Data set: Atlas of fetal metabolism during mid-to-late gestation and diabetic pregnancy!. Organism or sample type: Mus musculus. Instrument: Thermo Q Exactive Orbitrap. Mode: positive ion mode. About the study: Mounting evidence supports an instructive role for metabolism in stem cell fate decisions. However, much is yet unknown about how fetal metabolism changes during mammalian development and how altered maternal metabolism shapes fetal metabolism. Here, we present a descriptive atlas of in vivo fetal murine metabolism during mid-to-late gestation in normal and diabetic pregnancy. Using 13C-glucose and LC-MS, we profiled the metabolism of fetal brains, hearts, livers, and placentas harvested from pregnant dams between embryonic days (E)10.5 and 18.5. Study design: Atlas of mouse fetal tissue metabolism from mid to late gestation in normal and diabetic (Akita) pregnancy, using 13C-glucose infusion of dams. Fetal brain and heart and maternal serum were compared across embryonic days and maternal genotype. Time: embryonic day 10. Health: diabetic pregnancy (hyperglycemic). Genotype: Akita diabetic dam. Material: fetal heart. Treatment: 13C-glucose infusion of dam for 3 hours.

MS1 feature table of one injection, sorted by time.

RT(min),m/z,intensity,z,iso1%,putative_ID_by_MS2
1.87,155.1067,1.0e6,-,-,
1.87,212.1646,9.3e5,-,-,
1.87,450.1760,7.0e5,-,-,
1.87,210.1701,7.0e5,-,-,
1.87,433.1501,6.4e5,-,-,
1.87,282.2484,5.9e5,-,-,
1.87,241.1911,5.2e5,-,-,
1.87,226.1800,4.2e5,-,-,
1.87,229.1912,3.7e5,-,-,
1.87,141.0910,3.4e5,-,-,
1.87,210.1488,3.4e5,-,-,
1.87,245.1860,2.8e5,-,-,
1.87,195.1381,2.4e5,-,-,
1.87,467.1598,2.3e5,-,-,
1.92,135.1017,4.5e6,-,-,
1.92,221.1699,3.0e6,2,23,
1.92,190.1439,2.5e6,-,-,
1.92,158.1176,1.9e6,-,-,
1.92,152.1282,1.2e6,-,-,
1.92,290.1959,1.0e6,-,-,
1.92,308.2066,5.5e5,-,-,
1.92,484.1871,4.8e5,-,-,
1.92,274.1649,4.4e5,-,-,
1.92,441.3325,4.3e5,-,-,
1.92,230.1752,3.0e5,-,-,
1.92,173.1173,2.9e5,-,-,
1.92,211.1330,2.4e5,-,-,
1.92,286.1645,2.3e5,-,-,
1.96,192.1596,2.5e8,1,10,Triisopropanolamine; C9H21NO3 [M+H]+
1.96,201.1598,3.4e7,-,-,
1.96,256.1753,3.6e6,-,-,
1.96,184.1334,2.7e6,-,-,
1.96,174.1490,2.6e6,-,-,
1.96,603.3421,2.5e6,-,-,
1.96,239.1489,2.5e6,-,-,
1.96,256.1309,2.0e6,-,-,
1.96,449.1442,1.4e6,-,-,
1.96,276.1809,1.0e6,-,-,
1.96,88.0755,9.0e5,-,-,
1.96,285.1331,7.8e5,-,-,
1.96,193.1565,7.1e5,-,-,
1.96,266.1963,5.2e5,-,-,
1.96,302.1595,5.0e5,-,-,
1.96,216.1597,4.5e5,-,-,
1.96,183.1018,4.5e5,-,-,
1.96,198.1489,4.5e5,-,-,
1.96,244.1545,3.2e5,-,-,
1.96,143.1067,3.0e5,-,-,
1.96,318.1910,3.0e5,-,-,
1.96,140.1070,2.9e5,-,-,
1.96,186.1125,2.9e5,-,-,
1.96,226.1439,2.7e5,-,-,
1.96,167.1066,2.3e5,-,-,
2.01,200.1454,8.7e6,1,9,Triisopropanolamine borate; C9H18BNO3 [M+H]+
2.01,199.1490,2.2e6,1,7,
2.01,247.1667,9.5e5,-,-,
2.01,481.4169,9.2e5,1,31,
2.01,206.1388,4.6e5,-,-,
2.01,295.1957,3.1e5,-,-,
2.01,480.4208,2.8e5,-,-,
2.06,171.1129,1.9e6,-,-,C8H15N2O2+
2.06,114.0917,1.5e6,-,-,
2.06,304.2609,1.4e6,-,-,
2.06,320.2559,1.3e6,1,19,
2.06,217.1720,7.6e5,-,-,
2.06,318.2402,5.0e5,-,-,
2.06,302.2454,4.5e5,-,-,
2.06,395.3633,3.9e5,-,-,
2.06,187.1442,3.9e5,-,-,
2.06,260.1858,2.7e5,-,-,
2.11,401.3370,2.8e5,-,-,
2.16,151.0966,1.5e6,-,-,
2.16,327.3369,8.1e5,-,-,
2.16,462.2980,8.0e5,1,30,
2.16,204.1232,2.3e5,-,-,
2.21,198.0528,8.0e6,1,5,C5H13NO5P+
2.21,181.0262,4.9e6,1,5,
2.21,168.1231,1.1e6,-,-,
2.21,385.3425,3.9e5,-,-,
2.21,222.0527,3.7e5,-,-,
2.21,342.3114,3.1e5,-,-,
2.21,313.3211,3.0e5,-,-,
2.26,156.1021,7.2e5,-,-,
2.26,282.3366,3.3e5,-,-,
2.30,208.1545,1.4e6,1,10,C9H22NO4+
2.30,190.1075,2.7e5,-,-,C8H16NO4+
2.30,162.1126,2.4e5,-,-,C7H16NO3+
2.30,282.3452,2.4e5,-,-,
2.36,298.0968,6.0e5,1,18,
2.36,381.2975,5.4e5,1,28,
2.36,120.0560,4.8e5,-,-,
2.36,218.1753,2.6e5,-,-,
2.41,282.2323,2.9e5,-,-,
2.46,353.2662,2.7e5,1,15,
2.52,202.1803,3.9e6,1,11,4-Hydroxy-1-(2-hydroxyethyl)-2;2;6;6-tetramethylpiperidine; C11H23NO2 [M+H]+
2.57,123.0556,2.4e6,1,6,C6H6N2O [M+H]+
2.62,282.2245,4.3e5,-,-,
2.62,130.0865,4.2e5,-,-,C6H12NO2+
2.67,153.0660,4.3e5,-,-,
2.72,188.1283,1.4e6,1,9,
